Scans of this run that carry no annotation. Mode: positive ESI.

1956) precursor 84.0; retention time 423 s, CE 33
83.0,4
83.9,100

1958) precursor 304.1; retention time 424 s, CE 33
199.0,17
286.0,14
286.9,100

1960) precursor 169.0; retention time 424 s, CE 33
122.0,9
123.0,6
140.2,16
141.1,100
149.8,19
151.0,28
152.0,8

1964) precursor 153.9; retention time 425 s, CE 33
95.0,3
107.0,5
108.9,3
120.9,5
124.8,7
126.0,3
135.1,21
135.9,100
137.0,3
153.9,4

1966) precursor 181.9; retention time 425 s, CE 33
132.9,48
133.9,100
135.0,40
135.9,5
161.0,2
162.0,3
163.0,6
163.9,19
165.0,2

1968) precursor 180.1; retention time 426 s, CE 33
123.0,3
131.9,11
133.0,81
134.0,100
135.0,22
151.0,5
152.1,4
160.9,12
162.0,23
163.0,89
180.1,4

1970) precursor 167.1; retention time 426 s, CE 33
83.9,7
120.0,19
121.0,100
123.1,9
124.0,5
130.0,6
135.0,5
138.0,13
139.0,22
147.1,6
148.1,26
149.0,72
150.0,19
167.1,8

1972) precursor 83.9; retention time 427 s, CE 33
83.0,5
83.8,100

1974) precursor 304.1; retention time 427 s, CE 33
111.1,2
199.1,17
286.2,18
286.9,100

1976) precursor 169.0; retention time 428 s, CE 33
122.0,7
123.0,6
140.1,10
141.0,100
149.9,15
151.0,29
152.0,7

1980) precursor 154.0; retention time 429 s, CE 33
107.0,4
109.0,3
120.9,5
125.2,5
126.1,2
134.9,15
135.8,100
137.0,4
154.0,4

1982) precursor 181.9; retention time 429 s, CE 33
133.0,52
134.0,100
135.0,40
136.0,6
162.0,4
163.1,7
163.9,21
164.9,3

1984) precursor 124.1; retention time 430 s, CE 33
67.9,6
78.9,3
94.8,3
106.1,7
106.8,100
124.0,64

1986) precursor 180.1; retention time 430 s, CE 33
123.0,4
132.0,11
133.1,88
134.0,97
135.1,27
145.0,2
146.9,2
151.0,7
152.0,3
160.9,13
161.9,24
163.0,100
179.9,5

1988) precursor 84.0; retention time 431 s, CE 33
83.9,100

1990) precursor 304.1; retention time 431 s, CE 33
111.0,3
199.0,20
286.1,13
286.9,100

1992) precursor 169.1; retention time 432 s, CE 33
122.0,7
122.9,6
140.0,9
141.0,100
150.1,13
151.0,25
152.1,9

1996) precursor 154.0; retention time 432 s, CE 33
94.9,2
106.9,3
108.9,3
121.0,3
125.0,6
126.0,3
135.1,16
135.8,100
137.0,4
154.0,4

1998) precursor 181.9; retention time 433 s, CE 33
133.0,48
134.0,100
135.0,40
136.0,5
160.8,2
162.0,3
163.1,8
164.0,19
165.0,3

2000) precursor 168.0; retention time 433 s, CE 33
84.0,6
84.9,6
120.9,66
122.1,36
123.1,10
130.0,3
130.9,5
135.9,3
138.9,19
139.9,44
149.0,44
150.0,100
151.0,74
167.8,4

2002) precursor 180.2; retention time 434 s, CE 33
123.0,3
132.0,8
133.0,73
133.9,100
135.1,23
151.1,4
152.1,3
160.9,9
161.9,16
163.0,79
180.0,2

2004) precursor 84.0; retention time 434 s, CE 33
83.1,5
83.9,100

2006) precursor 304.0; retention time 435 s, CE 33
199.1,18
285.1,3
286.8,100

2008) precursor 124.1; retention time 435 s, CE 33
67.8,6
78.9,4
95.0,4
106.0,6
106.9,100
123.9,71

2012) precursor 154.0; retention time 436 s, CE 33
107.0,4
109.1,3
121.0,4
124.9,5
135.7,100
137.0,3
153.9,4

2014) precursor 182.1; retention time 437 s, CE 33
105.0,2
132.9,46
134.0,100
134.9,42
135.9,7
161.9,3
163.2,8
163.9,23
165.0,4

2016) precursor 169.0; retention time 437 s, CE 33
122.2,5
123.1,5
140.0,8
141.0,100
150.0,11
151.0,30
152.0,8

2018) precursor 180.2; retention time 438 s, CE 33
122.9,4
132.0,9
133.0,73
134.1,100
135.0,26
150.9,4
152.0,3
161.0,10
162.0,18
163.1,82
180.0,3

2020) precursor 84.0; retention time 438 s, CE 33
82.9,2
83.8,100

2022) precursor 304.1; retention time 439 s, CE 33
111.0,3
199.1,18
286.3,21
286.9,100

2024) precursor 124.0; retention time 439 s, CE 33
67.9,7
78.9,4
94.9,4
106.1,5
106.9,100
123.9,66

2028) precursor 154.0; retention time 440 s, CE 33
95.0,2
106.9,4
109.0,3
121.0,3
124.9,6
125.9,2
135.1,18
135.8,100
136.9,4
153.8,3

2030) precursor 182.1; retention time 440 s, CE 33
104.9,3
133.1,54
134.0,100
135.0,39
136.1,7
161.0,2
162.0,3
163.3,10
163.9,25
165.0,5

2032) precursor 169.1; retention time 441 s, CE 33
122.1,5
123.1,5
140.0,7
141.0,100
150.0,11
151.0,25
152.1,8

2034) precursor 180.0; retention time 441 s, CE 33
122.9,4
132.0,13
133.0,78
133.9,66
135.0,20
136.9,2
145.1,3
151.1,7
152.0,5
160.3,3
161.0,15
161.9,21
163.0,100
180.2,3

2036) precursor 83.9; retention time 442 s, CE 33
83.0,5
83.9,100

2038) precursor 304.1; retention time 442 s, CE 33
199.1,16
286.2,14
286.9,100

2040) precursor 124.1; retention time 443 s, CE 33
67.9,6
78.8,3
95.0,3
106.8,100
124.0,60

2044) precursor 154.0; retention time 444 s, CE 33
94.9,3
106.9,4
109.0,4
121.0,4
125.0,5
126.0,3
135.2,21
135.8,100
136.9,3
153.9,5

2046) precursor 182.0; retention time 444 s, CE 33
133.0,54
133.9,100
135.0,39
136.0,5
161.9,3
163.1,7
163.9,25
164.9,4

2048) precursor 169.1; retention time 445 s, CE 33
122.0,5
123.1,6
139.9,8
141.0,100
150.0,9
151.0,30
152.1,9

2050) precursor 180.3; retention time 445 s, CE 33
123.1,2
132.0,8
133.1,74
134.0,100
135.0,21
151.1,2
152.1,3
160.9,7
161.9,12
163.0,52
180.1,2

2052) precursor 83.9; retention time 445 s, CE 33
82.9,3
83.8,100

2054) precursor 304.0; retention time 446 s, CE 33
198.5,3
199.2,14
286.2,12
286.9,100

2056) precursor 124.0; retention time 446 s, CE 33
67.9,7
78.9,3
94.9,4
106.8,100
123.9,73

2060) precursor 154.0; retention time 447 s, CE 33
95.0,2
107.0,4
109.1,3
120.9,5
124.9,5
126.0,3
135.1,23
135.8,100
137.1,5
153.7,4

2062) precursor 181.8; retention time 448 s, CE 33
133.0,46
134.0,100
135.1,39
136.1,5
162.0,3
163.1,7
164.0,18
165.1,2

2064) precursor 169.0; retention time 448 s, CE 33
121.9,8
122.9,6
140.1,11
141.0,100
149.9,13
151.0,28
152.0,9

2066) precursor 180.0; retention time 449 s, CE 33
123.0,7
132.0,14
133.0,90
134.0,93
135.1,28
136.0,3
145.0,3
146.9,3
151.0,6
152.1,5
161.0,17
162.0,28
163.0,100
180.0,3

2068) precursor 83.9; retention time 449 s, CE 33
83.0,5
83.9,100

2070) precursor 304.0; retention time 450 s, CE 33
199.1,17
285.0,2
286.0,5
286.9,100

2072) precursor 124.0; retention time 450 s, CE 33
67.9,7
78.9,3
94.8,3
106.0,4
106.8,100
124.0,58

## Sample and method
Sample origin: Nicotiana tabacum
Sample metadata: method: LC-MS positive ion mode, Thermo LTQ; strain: White Burley; material: leaf
Title: M-CMV infected Nicotiana tabacum
Accession: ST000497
